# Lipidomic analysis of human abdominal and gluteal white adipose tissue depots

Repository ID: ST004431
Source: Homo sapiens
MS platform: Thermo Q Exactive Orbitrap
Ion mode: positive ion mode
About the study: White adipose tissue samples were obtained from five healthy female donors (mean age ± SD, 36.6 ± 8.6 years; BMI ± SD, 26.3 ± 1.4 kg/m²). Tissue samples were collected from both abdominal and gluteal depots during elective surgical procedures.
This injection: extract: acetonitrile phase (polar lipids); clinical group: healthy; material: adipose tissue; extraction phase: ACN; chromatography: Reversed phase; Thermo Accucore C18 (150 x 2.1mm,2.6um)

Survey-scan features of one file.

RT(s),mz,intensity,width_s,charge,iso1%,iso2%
1441,476.906,4.2e4,24,-,-,-
1441,797.743,4.0e4,16,-,-,-
1443,300.114,4.0e4,21,-,-,-
1446,336.239,5.6e4,104,-,-,-
1446,409.373,4.8e4,48,-,-,-
1446,461.328,4.7e4,13,-,-,-
1446,315.179,4.5e4,40,-,-,-
1449,457.276,5.7e4,160,-,-,-
1449,329.361,5.3e4,19,-,-,-
1451,557.865,5.9e4,35,-,-,-
1451,558.511,5.5e4,40,-,-,-
1451,299.148,5.0e4,53,-,-,-
1451,261.093,4.2e4,24,-,-,-
1454,633.808,4.7e4,61,-,-,-
1454,356.353,4.2e4,24,-,-,-
1457,885.790,7.6e4,13,-,-,-
1457,531.410,5.5e4,24,-,-,-
1457,672.778,5.1e4,35,-,-,-
1459,880.833,1.0e5,16,1,40,-
1459,537.168,6.7e4,61,-,-,-
1459,402.359,5.4e4,122,-,-,-
1459,311.295,4.8e4,48,-,-,-
1459,267.232,4.2e4,16,-,-,-
1462,436.859,5.2e4,66,-,-,-
1462,280.236,4.1e4,27,-,-,-
1465,684.614,5.6e4,64,-,-,-
1465,528.914,5.1e4,88,-,-,-
1465,303.290,4.8e4,29,-,-,-
1465,740.767,4.7e4,21,-,-,-
1465,476.906,4.2e4,24,-,-,-
1470,464.913,5.2e4,42,-,-,-
1470,461.329,5.1e4,13,-,-,-
1470,479.108,4.6e4,106,-,-,-
1470,703.868,4.3e4,29,-,-,-
1473,906.776,5.6e4,64,-,-,-
1473,582.864,5.0e4,27,-,-,-
1473,888.767,4.8e4,42,-,-,-
1473,264.929,4.7e4,24,-,-,-
1473,328.257,4.7e4,74,-,-,-
1473,415.107,4.6e4,35,-,-,-
1475,554.464,4.6e4,66,-,-,-
1475,532.440,4.5e4,37,-,-,-
1475,577.520,4.3e4,53,-,-,-
1480,409.373,4.5e4,16,-,-,-
1483,281.212,4.9e4,29,-,-,-
1486,270.316,5.8e4,290,-,-,-
1486,329.361,5.1e4,29,-,-,-
1486,675.416,5.0e4,27,-,-,-
1486,687.444,4.8e4,24,-,-,-
1486,820.740,4.2e4,29,-,-,-
1488,502.412,5.0e4,135,-,-,-
1488,415.213,4.3e4,24,-,-,-
1491,585.478,5.6e4,144,-,-,-
1491,557.865,5.3e4,90,-,-,-
1491,391.342,5.2e4,96,-,-,-
1491,627.238,5.2e4,56,-,-,-
1491,820.780,5.0e4,50,-,-,-
1491,460.294,4.9e4,19,-,-,-
1491,325.238,4.6e4,90,-,-,-
1494,794.725,4.7e4,19,-,-,-
1496,894.811,6.2e4,29,-,-,-
1496,837.738,4.9e4,61,-,-,-
1496,761.222,4.7e4,98,-,-,-
1499,291.872,4.5e4,40,-,-,-
1499,272.223,4.4e4,24,-,-,-
1502,286.908,5.4e4,32,-,-,-
1502,383.316,4.2e4,29,-,-,-
1504,767.785,5.5e4,82,-,-,-
1504,908.793,5.1e4,24,-,-,-
1504,446.349,4.7e4,74,-,-,-
1507,432.919,6.1e4,352,-,-,-
1507,974.816,5.5e4,93,-,-,-
1507,326.233,4.7e4,16,-,-,-
1510,392.938,5.9e4,202,-,-,-
1510,341.095,5.6e4,24,-,-,-
1510,610.917,4.8e4,19,-,-,-
1510,267.233,4.5e4,53,-,-,-
1515,702.865,3.7e5,607,1,12,-
1515,363.172,6.4e4,53,-,-,-
1515,300.218,5.4e4,213,-,-,-
1515,853.731,4.9e4,16,-,-,-
1515,296.231,4.7e4,37,-,-,-
1518,886.768,5.9e4,135,-,-,-
1518,481.285,5.3e4,196,-,-,-
1518,283.153,4.0e4,13,-,-,-
1520,906.828,8.6e4,149,-,-,-
1520,372.167,5.1e4,29,-,-,-
1520,311.295,4.4e4,21,-,-,-
1520,409.373,4.1e4,32,-,-,-
1523,504.321,5.4e4,130,-,-,-
1526,312.253,5.7e4,173,-,-,-
1526,537.168,4.7e4,32,-,-,-
1528,896.799,9.6e4,258,-,-,-
1528,528.914,5.5e4,112,-,-,-
1528,418.350,5.0e4,58,-,-,-
1528,329.361,4.8e4,48,-,-,-
1528,281.212,4.8e4,29,-,-,-
1528,317.306,4.5e4,24,-,-,-
1531,770.853,2.3e5,615,-,-,-
1531,365.278,7.9e4,655,-,-,-
1531,408.919,5.4e4,29,-,-,-
1531,344.300,4.5e4,21,-,-,-
1534,838.840,1.5e5,547,-,-,-
1534,964.786,6.6e4,210,-,-,-
1534,698.594,5.8e4,183,-,-,-
1534,353.902,4.2e4,19,-,-,-
1536,280.236,4.2e4,21,-,-,-
1539,567.894,8.9e4,623,-,-,-
1539,261.149,5.1e4,64,-,-,-
1539,303.140,5.1e4,24,-,-,-
1539,703.868,5.0e4,40,-,-,-
1539,500.907,4.8e4,42,-,-,-
1542,845.802,6.8e4,349,-,-,-
1542,531.409,5.7e4,85,-,-,-
1542,260.950,5.2e4,85,-,-,-
1542,357.204,4.6e4,125,-,-,-
1544,516.391,5.2e4,122,-,-,-
1544,436.859,5.0e4,93,-,-,-
1544,627.238,4.7e4,50,-,-,-
1544,613.184,4.1e4,24,-,-,-
1547,369.429,5.3e4,69,-,-,-
1547,311.295,4.6e4,19,-,-,-
1547,625.852,4.5e4,11,-,-,-
1550,489.877,6.2e4,178,-,-,-
1550,263.165,5.6e4,353,-,-,-
1550,255.196,5.1e4,58,-,-,-
1550,341.094,4.6e4,27,-,-,-
1552,303.290,4.8e4,66,-,-,-
1552,341.269,4.6e4,45,-,-,-
1552,532.386,4.4e4,13,-,-,-
1555,762.821,9.0e4,563,-,-,-
1555,298.246,6.3e4,348,-,-,-
1555,457.276,5.8e4,61,-,-,-
1555,464.913,5.8e4,112,-,-,-
1555,830.809,5.2e4,106,-,-,-
1555,399.348,4.1e4,24,-,-,-
1558,635.881,7.5e4,378,-,-,-
1558,391.342,6.9e4,58,-,-,-
1558,271.116,5.6e4,40,-,-,-
1558,879.747,4.2e4,21,-,-,-
1560,288.923,5.1e4,16,-,-,-
1560,803.545,4.2e4,27,-,-,-
1563,767.786,5.0e4,66,-,-,-
1565,556.944,5.7e4,277,-,-,-
1565,280.236,4.9e4,42,-,-,-
1565,558.511,4.3e4,27,-,-,-
1568,774.275,6.1e4,82,-,-,-
1568,761.222,4.9e4,35,-,-,-
1568,625.852,4.6e4,34,-,-,-
1568,660.292,4.5e4,21,-,-,-
1568,272.223,4.3e4,21,-,-,-
1568,356.290,4.1e4,21,-,-,-
1571,906.777,6.0e4,58,-,-,-
1573,408.918,5.5e4,48,-,-,-
1573,328.257,4.8e4,85,-,-,-
1573,281.212,4.7e4,48,-,-,-
1573,415.212,4.6e4,58,-,-,-
1576,670.563,5.2e4,42,-,-,-
1576,336.239,4.9e4,35,-,-,-
1579,643.837,6.7e4,183,-,-,-
1579,267.233,4.8e4,32,-,-,-
1579,679.368,4.4e4,45,-,-,-
1579,742.763,4.3e4,16,-,-,-
1581,299.147,6.2e4,66,-,-,-
1581,820.780,5.7e4,85,-,-,-
1581,409.373,4.4e4,29,-,-,-
1584,406.954,6.5e4,405,-,-,-
1584,446.349,4.8e4,61,-,-,-
1587,414.851,4.7e4,24,-,-,-
1589,306.243,6.6e4,165,-,-,-
1589,659.514,6.1e4,148,-,-,-
1589,837.737,5.7e4,29,-,-,-
1589,504.321,5.0e4,24,-,-,-
1589,325.238,5.0e4,19,-,-,-
1589,265.143,4.4e4,19,-,-,-
1592,542.929,5.8e4,263,-,-,-
1592,888.767,5.2e4,61,-,-,-
1592,461.365,4.6e4,53,-,-,-
1597,312.253,4.9e4,69,-,-,-
1597,300.218,4.4e4,50,-,-,-
1600,303.140,4.2e4,24,-,-,-
1605,476.331,5.4e4,61,-,-,-
1605,683.603,4.6e4,21,-,-,-
1608,891.786,4.8e4,11,-,-,-
1611,794.725,6.8e4,122,-,-,-
1611,761.222,5.4e4,53,-,-,-
1611,338.342,5.3e4,32,-,-,-
1611,349.237,4.0e4,32,-,-,-
1613,638.310,7.0e4,528,-,-,-
1613,304.249,4.5e4,19,-,-,-
1616,454.867,5.0e4,24,-,-,-
1619,388.343,1.0e5,838,-,-,-
1619,267.232,5.7e4,79,-,-,-
1619,660.292,5.5e4,27,-,-,-
1619,601.525,5.2e4,106,-,-,-
1619,389.269,5.1e4,27,-,-,-
1619,548.348,4.9e4,58,-,-,-
1619,532.386,4.7e4,53,-,-,-
1619,855.743,4.7e4,45,-,-,-
1619,697.364,4.6e4,21,-,-,-
1621,687.203,6.6e4,356,-,-,-
1621,336.239,6.1e4,151,-,-,-
1621,383.316,6.0e4,122,-,-,-
1621,272.223,4.5e4,16,-,-,-
1621,413.238,4.4e4,82,-,-,-
1624,485.807,5.7e4,34,-,-,-
1624,566.572,5.5e4,167,-,-,-
1627,420.320,1.7e5,568,-,-,-
1627,550.219,1.0e5,461,1,51,-
1627,370.296,7.6e4,1024,-,-,-
1627,550.512,5.5e4,71,-,-,-
1627,460.294,5.4e4,103,-,-,-
1627,274.189,4.9e4,24,-,-,-
1627,407.280,4.7e4,29,-,-,-
1627,837.738,4.4e4,27,-,-,-
1629,648.464,8.1e4,726,-,-,-
1629,282.280,6.8e4,404,-,-,-
1629,684.614,5.3e4,69,-,-,-
1629,252.204,4.9e4,34,-,-,-
1632,475.416,7.0e4,371,-,-,-
1632,627.238,6.7e4,178,-,-,-
1632,333.000,4.9e4,50,-,-,-
1632,341.269,4.7e4,34,-,-,-
1634,637.307,1.9e5,752,-,-,-
1634,687.444,6.3e4,34,-,-,-
1634,264.853,5.5e4,66,-,-,-
1634,645.499,5.2e4,24,-,-,-
1634,256.821,4.8e4,24,-,-,-
1634,797.743,4.7e4,40,-,-,-
1634,261.243,4.7e4,37,-,-,-
1634,891.785,4.6e4,13,-,-,-
1637,567.894,5.9e4,42,-,-,-
1637,531.409,5.8e4,180,-,-,-
1637,555.791,5.5e4,53,-,-,-
1637,907.780,5.0e4,24,-,-,-
1637,853.731,5.0e4,58,-,-,-
1640,372.320,2.1e5,734,-,-,-
1640,271.116,6.4e4,69,-,-,-
1642,419.815,6.2e4,45,-,-,-
1642,266.850,5.5e4,40,-,-,-
1645,450.359,9.2e4,438,-,-,-
1645,311.127,6.7e4,361,-,-,-
1645,404.823,4.6e4,21,-,-,-
1648,281.843,5.1e4,40,-,-,-
1648,460.784,4.9e4,34,-,-,-
1648,464.913,4.3e4,29,-,-,-
1648,456.318,4.2e4,16,-,-,-
1648,454.867,4.2e4,26,-,-,-
1650,433.332,1.3e5,611,-,-,-
1650,628.500,1.1e5,1215,-,-,-
1650,341.233,6.3e4,388,-,-,-
1650,392.796,5.9e4,71,-,-,-
1650,417.818,5.8e4,111,-,-,-
1650,461.365,4.7e4,16,-,-,-
1653,549.508,2.6e5,411,-,-,-
1653,429.844,9.7e4,525,-,-,-
1653,361.857,5.9e4,79,-,-,-
1653,341.094,5.8e4,191,-,-,-
1653,324.218,5.5e4,19,-,-,-
1653,293.869,5.0e4,90,-,-,-
1653,272.223,4.2e4,21,-,-,-
1656,502.411,6.1e4,64,-,-,-
1656,613.184,5.2e4,87,-,-,-
1656,344.300,4.4e4,13,-,-,-
1658,427.847,1.6e5,310,-,-,-
1658,332.841,6.8e4,186,-,-,-
1658,305.173,5.1e4,42,-,-,-
1658,415.212,4.9e4,21,-,-,-
1658,357.205,4.6e4,21,-,-,-
1658,387.137,4.1e4,34,-,-,-
1661,326.343,6.1e4,170,-,-,-
1661,409.373,5.8e4,29,-,-,-
1664,497.832,8.0e4,563,-,-,-
1664,291.872,7.3e4,257,-,-,-
1664,683.603,5.8e4,79,-,-,-
1664,833.243,5.7e4,151,-,-,-
1664,270.316,5.4e4,172,-,-,-
1666,370.129,1.6e5,715,-,-,-
1666,497.425,9.2e4,1029,-,-,-
1666,266.850,6.2e4,34,-,-,-
1666,332.006,4.7e4,13,-,-,-
1666,274.189,4.1e4,19,-,-,-
1669,468.816,1.2e5,358,-,-,-
1669,359.860,8.4e4,507,-,-,-
1669,356.290,5.2e4,69,-,-,-
1671,537.168,7.3e4,233,-,-,-
1671,504.321,5.8e4,90,-,-,-
1671,427.246,5.5e4,24,-,-,-
1671,487.804,4.4e4,64,-,-,-
1674,255.196,6.1e4,159,-,-,-
1674,553.794,5.4e4,13,-,-,-
1674,347.316,5.1e4,48,-,-,-
1674,480.370,5.0e4,40,-,-,-
1674,351.253,5.0e4,64,-,-,-
1674,377.270,4.8e4,29,-,-,-
1674,558.511,4.6e4,37,-,-,-
1674,429.123,4.1e4,21,-,-,-
1677,447.279,2.9e5,943,-,-,-
1677,301.901,9.7e4,1105,-,-,-
1677,698.595,6.1e4,117,-,-,-
1677,317.306,5.5e4,72,-,-,-
1677,761.222,5.2e4,21,-,-,-
1679,419.248,2.6e5,795,-,-,-
1682,257.191,1.2e5,587,-,-,-
1682,364.343,1.1e5,797,-,-,-
1682,363.172,6.5e4,217,-,-,-
1682,837.738,5.2e4,40,-,-,-
1682,852.731,4.6e4,27,-,-,-
1685,313.098,1.1e5,361,-,-,-
1685,613.561,6.0e4,436,-,-,-
1685,596.759,5.3e4,16,-,-,-
1685,283.153,5.1e4,48,-,-,-
1685,399.348,4.6e4,74,-,-,-
1685,295.153,4.5e4,26,-,-,-
1687,701.256,7.5e4,372,-,-,-
1687,906.776,6.0e4,119,-,-,-
1687,300.218,5.0e4,37,-,-,-
1687,264.853,4.5e4,11,-,-,-
1690,400.828,1.5e5,366,-,-,-
1690,402.825,1.5e5,374,-,-,-
1690,377.327,1.1e5,1221,-,-,-
1690,352.247,7.0e4,74,-,-,-
1690,633.808,6.6e4,363,-,-,-
1690,303.290,6.2e4,98,-,-,-
1690,414.851,5.2e4,64,-,-,-
1690,774.275,4.8e4,80,-,-,-
1693,401.218,1.2e5,501,-,-,-
1693,459.303,8.0e4,870,-,-,-
1693,334.838,6.4e4,162,-,-,-
1693,306.243,6.4e4,106,-,-,-
1693,454.866,5.2e4,24,-,-,-
1693,516.392,4.9e4,24,-,-,-
1693,332.006,4.7e4,16,-,-,-
1693,485.806,4.6e4,26,-,-,-
1695,476.331,5.9e4,98,-,-,-
1695,874.517,5.2e4,34,-,-,-
1695,405.265,4.9e4,19,-,-,-
1695,333.000,4.9e4,21,-,-,-
1695,456.318,4.5e4,53,-,-,-
1698,251.001,2.6e5,672,-,-,-
1698,621.781,5.4e4,29,-,-,-
1701,439.383,1.3e5,1325,-,-,-
1701,891.786,5.7e4,74,-,-,-
1701,281.212,5.1e4,27,-,-,-
1701,876.739,5.0e4,21,-,-,-
1701,367.247,5.0e4,16,-,-,-
1703,495.835,1.2e5,440,-,-,-
1703,389.269,6.7e4,74,-,-,-
1703,329.361,5.8e4,215,-,-,-
1703,272.223,5.4e4,48,-,-,-
1703,261.243,5.4e4,29,-,-,-
1703,269.137,5.3e4,80,-,-,-
1706,260.950,7.4e4,366,-,-,-
1706,553.794,5.0e4,21,-,-,-
1709,286.959,2.8e5,366,-,-,-
1709,252.998,1.9e5,587,-,-,-
1709,460.784,5.1e4,40,-,-,-
1709,304.249,5.0e4,32,-,-,-
1711,593.600,6.4e4,241,-,-,-
1711,325.238,5.8e4,101,-,-,-
1711,550.512,5.6e4,45,-,-,-
1711,338.342,5.2e4,32,-,-,-
1711,701.795,4.7e4,16,-,-,-
1714,369.889,1.9e5,1175,-,-,-
1714,404.822,5.4e4,24,-,-,-
1714,528.772,4.8e4,32,-,-,-
1717,267.172,1.6e5,1347,-,-,-
1717,328.012,1.5e5,485,-,-,-
1717,279.181,8.5e4,1191,-,-,-
1717,699.597,6.8e4,231,-,-,-
1717,264.853,5.2e4,24,-,-,-
1717,419.815,4.9e4,42,-,-,-
1719,448.351,7.6e4,536,-,-,-
1719,356.389,6.2e4,342,-,-,-
1719,341.269,5.5e4,37,-,-,-
1719,808.753,5.2e4,56,-,-,-
1722,478.928,8.7e4,390,-,-,-
1722,404.302,8.6e4,1164,-,-,-
1722,416.355,8.5e4,632,-,-,-
1722,675.416,6.7e4,148,-,-,-
1722,311.295,5.1e4,64,-,-,-
1722,476.905,4.9e4,32,-,-,-
1727,275.259,1.6e5,747,-,-,-
1727,274.882,9.9e4,430,-,-,-
1727,453.399,7.9e4,870,-,-,-
1727,767.785,7.4e4,323,-,-,-
1727,409.373,5.2e4,69,-,-,-
1730,552.198,9.6e4,1229,-,-,-
1730,295.213,7.3e4,699,-,-,-
1730,325.201,6.3e4,273,-,-,-
1730,351.253,5.4e4,37,-,-,-
1730,298.202,5.3e4,24,-,-,-
1730,876.739,4.9e4,29,-,-,-
1730,267.232,4.5e4,29,-,-,-
1732,558.511,5.6e4,58,-,-,-
1732,267.121,5.2e4,50,-,-,-
1732,300.218,4.5e4,27,-,-,-
1735,563.823,1.1e5,523,-,-,-
1735,565.820,7.8e4,507,-,-,-
1735,504.321,6.1e4,77,-,-,-
